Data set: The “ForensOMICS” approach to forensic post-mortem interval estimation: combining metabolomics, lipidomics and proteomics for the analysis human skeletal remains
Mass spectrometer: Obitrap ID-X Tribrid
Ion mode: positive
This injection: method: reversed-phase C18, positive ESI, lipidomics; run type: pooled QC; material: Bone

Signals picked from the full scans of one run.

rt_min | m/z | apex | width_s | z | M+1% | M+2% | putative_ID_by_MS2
0.03 | 858.1021 | 2.6e6 | 3 | 1 | 23 | - |
0.03 | 556.4431 | 2.5e6 | 3 | - | - | - |
1.57 | 687.4339 | 2.6e6 | 5 | 2 | 52 | - |
1.62 | 652.4128 | 2.4e6 | 5 | 1 | 33 | - | C28H62NO15+
1.63 | 608.3866 | 3.2e6 | 5 | 1 | 32 | - | C26H58NO14+
1.65 | 432.2817 | 1.0e7 | 4 | 1 | 22 | - |
1.65 | 476.3081 | 9.5e6 | 4 | 1 | 22 | - |
1.65 | 388.2558 | 8.6e6 | 4 | 1 | 16 | - |
1.65 | 520.3341 | 7.6e6 | 4 | 1 | 18 | - |
1.65 | 564.3602 | 5.2e6 | 5 | 1 | 23 | - | C24H54NO13+
1.67 | 393.2114 | 7.1e6 | 3 | 1 | 22 | - |
1.67 | 437.2372 | 5.9e6 | 3 | 1 | 24 | - |
1.67 | 481.2635 | 4.5e6 | 3 | 1 | 17 | - |
1.67 | 525.2894 | 2.8e6 | 2 | 1 | 24 | - |
1.84 | 744.4548 | 2.5e6 | 6 | 1 | 37 | - | C38H66NO13+
1.84 | 565.3545 | 2.5e6 | 7 | 2 | 76 | - |
1.85 | 543.3416 | 2.6e6 | 6 | 2 | 61 | - |
1.85 | 609.3807 | 2.5e6 | 5 | 2 | 64 | - |
1.85 | 700.4285 | 2.4e6 | 6 | 1 | 35 | - |
1.88 | 980.5959 | 2.7e6 | 5 | 1 | 53 | 20 |
1.92 | 848.5168 | 4.4e6 | 5 | 1 | 53 | 17 |
1.92 | 892.5433 | 4.1e6 | 6 | 1 | 54 | 15 |
1.92 | 936.5694 | 3.1e6 | 8 | 1 | 55 | 19 |
1.95 | 804.4920 | 3.9e6 | 6 | 1 | 51 | 14 |
1.97 | 760.4646 | 3.8e6 | 5 | 1 | 51 | 12 |
1.98 | 716.4386 | 3.4e6 | 5 | 1 | 43 | 15 |
2.06 | 908.5536 | 2.9e6 | 4 | 1 | 56 | 18 |
2.06 | 864.5274 | 2.4e6 | 6 | 1 | 57 | 20 |
2.10 | 637.4700 | 5.2e6 | 41 | - | - | - |
2.10 | 460.4937 | 3.2e6 | 6 | - | - | - |
2.10 | 820.5016 | 2.6e6 | 5 | 1 | 52 | 16 |
2.10 | 810.5591 | 2.5e6 | 6 | 1 | 51 | - |
2.13 | 459.4903 | 1.0e7 | 6 | - | - | - |
2.13 | 722.5069 | 4.5e6 | 3 | 1 | 34 | 8 |
2.13 | 766.5331 | 3.1e6 | 4 | 1 | 47 | 15 |
2.13 | 678.4804 | 2.7e6 | 5 | 1 | 41 | 18 |
2.13 | 750.5504 | 2.4e6 | 4 | 1 | 50 | 10 | C39H72N7O7+
2.14 | 358.2965 | 2.9e6 | 6 | 1 | 23 | - |
2.22 | 611.4295 | 3.7e6 | 5 | 1 | 46 | - |
2.25 | 396.3488 | 3.0e6 | 9 | - | - | - |
2.33 | 530.3491 | 8.4e6 | 5 | 1 | 34 | 6 |
2.33 | 485.2917 | 5.1e6 | 4 | 1 | 29 | 6 |
2.33 | 502.3183 | 2.6e6 | 4 | 1 | 35 | 7 |
2.42 | 496.3415 | 5.5e7 | 6 | 1 | 27 | 5 | LPC 16:0, C24H50NO7P [M+H]+
2.42 | 799.5592 | 3.0e6 | 6 | 2 | 85 | - |
2.43 | 622.4692 | 4.2e6 | 5 | 1 | 33 | 8 |
2.43 | 777.5460 | 3.1e6 | 9 | 2 | 94 | - |
2.44 | 518.3233 | 1.4e7 | 4 | 1 | 26 | 6 |
2.44 | 544.3389 | 6.3e6 | 5 | 1 | 27 | 6 |
2.47 | 522.3569 | 1.8e7 | 6 | 1 | 28 | - | LPC 18:1, C26H52NO7P [M+H]+
2.47 | 645.5051 | 4.7e6 | 5 | 1 | 40 | 8 |
2.47 | 643.4902 | 3.1e6 | 5 | 1 | 51 | - |
2.48 | 755.5330 | 4.1e6 | 11 | 2 | 78 | - |
2.49 | 636.4852 | 1.5e7 | 5 | 1 | 34 | 8 |
2.52 | 689.4938 | 9.7e6 | 6 | 1 | 32 | 4 |
2.52 | 711.5070 | 8.1e6 | 8 | 2 | 74 | - |
2.52 | 733.5202 | 6.1e6 | 9 | 2 | 86 | - |
2.53 | 480.3468 | 2.7e6 | 6 | 1 | 34 | - | C24H51NO6P+
2.57 | 667.4808 | 1.3e7 | 5 | 2 | 88 | - |
2.57 | 689.9954 | 9.1e6 | 6 | 1 | 14 | - |
2.57 | 570.4590 | 3.1e6 | 12 | 1 | 35 | - |
2.57 | 614.4854 | 2.5e6 | 20 | 1 | 42 | - |
2.57 | 658.5119 | 2.5e6 | 15 | - | - | - |
2.57 | 353.3540 | 2.4e6 | 5 | 1 | 28 | - |
2.58 | 645.4676 | 1.2e7 | 6 | 2 | 74 | - |
2.58 | 526.4330 | 2.8e6 | 23 | - | - | - |
2.59 | 650.5009 | 2.7e7 | 5 | 1 | 42 | 10 |
2.59 | 482.3624 | 4.8e6 | 6 | 1 | 27 | - |
2.62 | 582.2088 | 6.1e6 | 5 | 1 | 47 | 32 |
2.63 | 623.4544 | 9.7e6 | 8 | 2 | 60 | - |
2.63 | 601.4415 | 7.2e6 | 7 | 2 | 68 | - |
2.63 | 371.1031 | 6.4e6 | 4 | 1 | 27 | 19 |
2.63 | 508.3779 | 5.7e6 | 6 | 1 | 23 | - |
2.63 | 554.1774 | 5.3e6 | 4 | 1 | 43 | 25 |
2.66 | 546.4020 | 2.8e6 | 6 | 1 | 34 | - |
2.68 | 360.3125 | 8.9e6 | 5 | 1 | 21 | 3 |
2.68 | 579.4281 | 6.5e6 | 9 | 2 | 66 | - |
2.74 | 664.5164 | 2.2e7 | 4 | 1 | 47 | 11 |
2.74 | 557.4148 | 6.9e6 | 7 | 2 | 73 | - |
2.74 | 858.1020 | 4.6e6 | 5 | 1 | 17 | - |
2.74 | 879.6133 | 4.0e6 | 4 | 2 | 82 | - |
2.74 | 1052.7680 | 3.8e6 | 4 | 1 | 56 | - |
2.74 | 1096.7946 | 3.2e6 | 4 | 1 | 61 | 22 |
2.74 | 901.6271 | 2.4e6 | 7 | 2 | 128 | - |
2.76 | 535.4016 | 7.6e6 | 4 | 2 | 59 | - |
2.76 | 577.7456 | 3.2e6 | 5 | 3 | 91 | - |
2.77 | 524.3725 | 5.6e7 | 5 | 1 | 29 | 6 | LPC 18:0, C26H54NO7P [M+H]+
2.77 | 513.3886 | 5.9e6 | 4 | 2 | 44 | - |
2.77 | 857.6002 | 4.5e6 | 5 | 1 | 52 | 6 |
2.77 | 592.4211 | 3.7e6 | 4 | 3 | 67 | - |
2.77 | 563.0700 | 3.1e6 | 8 | 3 | 111 | - |
2.77 | 1008.7416 | 2.8e6 | 5 | 1 | 65 | 25 |
2.77 | 546.3544 | 2.6e6 | 3 | 1 | 20 | - |
2.78 | 835.5874 | 4.4e6 | 6 | 2 | 98 | - |
2.83 | 548.7292 | 2.4e6 | 9 | 3 | 61 | - |
2.86 | 533.7195 | 2.8e6 | 7 | 3 | 79 | - |
2.86 | 813.5748 | 6.5e6 | 9 | 2 | 91 | - |
2.86 | 548.3948 | 2.5e6 | 9 | - | - | - |
2.87 | 769.5489 | 1.3e7 | 5 | 2 | 85 | - |
2.87 | 791.5617 | 9.8e6 | 6 | 2 | 88 | - |
